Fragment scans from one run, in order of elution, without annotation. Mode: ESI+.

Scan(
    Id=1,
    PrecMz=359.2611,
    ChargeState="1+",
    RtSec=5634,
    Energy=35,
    m_z=[247.231,251.201,265.170,323.278,341.327],
    abundance=[760,3791,914,436,9999]
)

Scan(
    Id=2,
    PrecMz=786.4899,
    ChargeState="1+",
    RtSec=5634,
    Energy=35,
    m_z=[506.726,545.751,628.371,629.528,646.575,668.496,669.402,708.544,726.657,733.664,750.214,751.538,768.516,769.430],
    abundance=[658,1233,1943,1194,1699,6943,9999,911,835,678,579,5849,2240,6630]
)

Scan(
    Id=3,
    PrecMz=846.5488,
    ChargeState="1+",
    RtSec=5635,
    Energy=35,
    m_z=[322.852,351.378,606.501,607.445,624.717,646.630,660.909,706.558,707.497,729.622,746.456,747.382,828.461,829.504],
    abundance=[2353,2074,2239,5507,2219,3733,2215,5400,2636,1931,6054,8163,9999,8583]
)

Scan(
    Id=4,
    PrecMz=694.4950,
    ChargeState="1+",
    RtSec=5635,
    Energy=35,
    m_z=[307.041,336.142,422.357,509.573,533.257,537.277,583.392,635.689,636.522,643.445,664.183,665.388,677.878,678.720],
    abundance=[4211,3452,2470,3589,6503,3747,3059,4379,4506,7939,9999,3806,8036,7377]
)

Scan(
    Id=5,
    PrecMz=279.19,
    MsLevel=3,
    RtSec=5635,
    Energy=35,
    m_z=[120.984,137.011,151.158,153.033,161.229,165.130,168.941,172.968,183.038,203.221,221.102,237.228,243.143,261.173],
    abundance=[983,1104,1081,1029,1091,2106,1599,1084,926,879,4948,2380,4548,9999]
)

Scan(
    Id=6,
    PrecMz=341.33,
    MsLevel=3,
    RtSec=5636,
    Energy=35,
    m_z=[106.964,121.074,135.030,148.960,151.005,187.174,215.161,233.359,247.371,251.351,257.281,271.228,305.211,323.377],
    abundance=[1471,1737,3806,1359,1369,2026,966,8900,3647,9540,1452,1639,1094,9999]
)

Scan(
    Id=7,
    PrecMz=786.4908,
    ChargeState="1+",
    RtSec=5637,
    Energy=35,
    m_z=[351.360,505.525,545.382,609.519,627.516,645.467,668.519,725.371,750.432,767.899,768.515],
    abundance=[317,414,496,348,2069,942,9999,794,2369,518,3618]
)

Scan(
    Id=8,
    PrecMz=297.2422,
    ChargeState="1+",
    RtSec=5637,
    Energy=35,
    m_z=[239.087,261.252,279.181],
    abundance=[428,378,9999]
)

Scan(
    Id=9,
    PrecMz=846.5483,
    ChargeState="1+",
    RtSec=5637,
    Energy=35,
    m_z=[515.696,534.355,566.949,606.434,646.490,688.531,706.263,714.767,727.787,728.530,746.509,810.678,827.671,828.578],
    abundance=[568,726,765,1361,5092,595,1816,709,1066,3757,9999,1902,565,7895]
)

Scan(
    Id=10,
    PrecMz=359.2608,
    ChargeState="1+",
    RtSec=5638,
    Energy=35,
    m_z=[251.236,265.224,341.373],
    abundance=[2390,1714,9999]
)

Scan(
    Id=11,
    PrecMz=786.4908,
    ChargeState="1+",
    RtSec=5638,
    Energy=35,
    m_z=[603.599,629.536,632.071,654.490,668.577,669.473,670.647,694.654,712.301,742.325,752.390,769.553,770.433,771.319],
    abundance=[766,2778,1066,778,1162,4004,3188,1442,1027,781,5278,2910,9999,1299]
)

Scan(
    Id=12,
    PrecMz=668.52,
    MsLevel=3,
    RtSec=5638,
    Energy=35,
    m_z=[220.356,300.171,317.988,318.656,336.220,351.111,374.305,392.277,472.608,570.515,650.665],
    abundance=[661,586,2046,1206,868,727,3596,9999,931,7114,1166]
)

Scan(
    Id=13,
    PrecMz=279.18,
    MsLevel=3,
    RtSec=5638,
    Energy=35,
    m_z=[96.989,145.079,147.009,149.008,151.181,154.868,169.005,183.031,203.058,221.210,223.098,237.187,243.292,261.217],
    abundance=[1125,545,781,1014,676,541,568,1240,1874,5517,855,1758,4738,9999]
)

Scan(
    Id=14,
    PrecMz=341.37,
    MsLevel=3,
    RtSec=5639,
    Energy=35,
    m_z=[121.092,145.022,149.127,158.986,173.133,176.856,189.177,233.226,247.132,250.061,251.138,323.288],
    abundance=[1721,665,3430,695,6562,721,1004,3252,9999,784,3838,4150]
)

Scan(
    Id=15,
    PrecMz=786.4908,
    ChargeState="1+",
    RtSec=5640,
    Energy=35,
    m_z=[545.366,609.254,627.430,628.475,645.315,668.422,725.232,750.474,768.444],
    abundance=[870,301,1461,359,879,9999,460,1671,4365]
)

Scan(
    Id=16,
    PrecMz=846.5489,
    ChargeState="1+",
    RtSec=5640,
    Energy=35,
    m_z=[533.246,553.645,605.936,606.536,632.738,646.530,706.495,710.374,714.405,728.574,746.401,810.581,828.407,829.245],
    abundance=[853,1203,2798,1738,2088,7621,1594,922,933,3833,8593,2176,9999,856]
)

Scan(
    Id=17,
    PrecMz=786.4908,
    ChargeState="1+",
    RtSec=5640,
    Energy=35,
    m_z=[611.455,628.473,629.467,647.244,654.449,669.133,669.972,670.609,694.519,751.917,752.536,769.522,770.486,771.221],
    abundance=[1813,1914,1948,1803,2522,5668,3515,8525,1880,4641,6425,3386,9999,1332]
)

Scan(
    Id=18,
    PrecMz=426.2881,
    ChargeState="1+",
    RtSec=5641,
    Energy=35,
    m_z=[281.160,289.148,304.296,338.302,359.217,373.161,376.831,379.906,391.193,398.234,404.422,407.474,408.340,409.374],
    abundance=[1226,1078,1178,910,936,915,1121,1304,2070,1776,937,3723,9999,1362]
)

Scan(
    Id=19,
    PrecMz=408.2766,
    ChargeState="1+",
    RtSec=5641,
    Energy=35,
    m_z=[257.073,268.891,279.338,288.202,304.327,309.358,331.306,341.201,355.169,359.209,372.977,380.154,390.257,391.203],
    abundance=[1136,1006,1279,1296,839,1482,871,2130,952,2348,1323,788,9999,4445]
)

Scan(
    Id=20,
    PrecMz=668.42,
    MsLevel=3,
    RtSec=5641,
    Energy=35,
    m_z=[220.133,238.381,276.339,300.207,318.235,336.261,350.458,351.419,374.307,392.235,527.632,570.515,588.607,650.623],
    abundance=[433,1297,757,1009,1857,711,416,492,5395,9252,815,9999,1660,1064]
)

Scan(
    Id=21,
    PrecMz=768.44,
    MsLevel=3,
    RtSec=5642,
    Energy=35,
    m_z=[360.388,367.525,418.089,545.377,596.327,627.458,650.123,654.864,668.223,670.986,750.468],
    abundance=[1526,1070,925,1953,2186,9999,1576,1027,4160,1691,8251]
)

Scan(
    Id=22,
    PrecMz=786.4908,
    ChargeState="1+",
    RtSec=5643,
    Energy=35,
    m_z=[545.401,627.516,645.489,668.507,725.391,750.561,768.386],
    abundance=[528,1412,816,9999,648,1741,4226]
)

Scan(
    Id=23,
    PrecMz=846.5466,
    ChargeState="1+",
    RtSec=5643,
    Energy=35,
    m_z=[399.910,443.273,468.296,606.478,643.961,646.541,660.489,688.554,705.124,706.421,728.613,736.350,746.602,828.603],
    abundance=[852,931,1125,6342,672,4067,513,632,804,2505,4875,1411,6396,9999]
)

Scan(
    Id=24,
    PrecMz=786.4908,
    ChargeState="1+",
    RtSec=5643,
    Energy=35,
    m_z=[611.471,628.456,629.451,646.987,654.468,668.409,669.415,670.332,694.637,734.607,751.663,752.373,769.718,770.462],
    abundance=[1888,1822,4101,1216,1310,1575,4804,6908,1246,1248,2412,4816,2729,9999]
)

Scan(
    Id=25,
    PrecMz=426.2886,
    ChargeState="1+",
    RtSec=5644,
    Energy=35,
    m_z=[229.056,314.205,318.213,339.188,366.291,367.405,380.887,390.233,408.172],
    abundance=[989,1366,1365,2098,423,1866,616,824,9999]
)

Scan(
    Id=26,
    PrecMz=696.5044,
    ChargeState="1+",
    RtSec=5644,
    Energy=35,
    m_z=[320.144,345.298,346.340,483.195,545.419,552.142,585.840,597.586,615.782,647.475,652.540,664.747,665.557,678.634],
    abundance=[3501,3471,3310,2998,7245,3379,2863,2463,8183,4047,4492,4113,8730,9999]
)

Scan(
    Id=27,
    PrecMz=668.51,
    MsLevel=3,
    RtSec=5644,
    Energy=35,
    m_z=[238.395,300.133,318.494,351.339,374.327,392.323,527.639,570.393,571.022,588.527,650.700],
    abundance=[788,1691,1195,620,4338,9999,550,2685,953,418,860]
)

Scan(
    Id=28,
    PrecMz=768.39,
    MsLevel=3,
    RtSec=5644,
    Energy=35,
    m_z=[430.465,474.020,492.185,505.269,545.351,601.635,609.603,614.285,619.112,627.366,628.023,664.071,668.436,750.615],
    abundance=[478,592,633,420,3918,1719,330,479,472,5751,430,953,1327,9999]
)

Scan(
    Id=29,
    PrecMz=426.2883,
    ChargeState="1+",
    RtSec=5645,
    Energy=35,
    m_z=[120.982,168.052,181.235,225.080,302.070,309.053,335.178,366.375,369.447,377.369,391.098,406.699,408.110,409.246],
    abundance=[744,826,844,846,1565,932,1417,1233,853,1608,1754,731,9999,1415]
)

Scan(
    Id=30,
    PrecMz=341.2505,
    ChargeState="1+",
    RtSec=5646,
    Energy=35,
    m_z=[143.011,158.975,173.136,210.923,247.245,305.223,323.290],
    abundance=[307,328,657,402,503,425,9999]
)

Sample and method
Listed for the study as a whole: food metagenome, blank sample
Mass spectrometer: LTQ-FT (Thermo Fisher Scientific)
Sample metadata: food: Tofu; organism: food metagenome
Study: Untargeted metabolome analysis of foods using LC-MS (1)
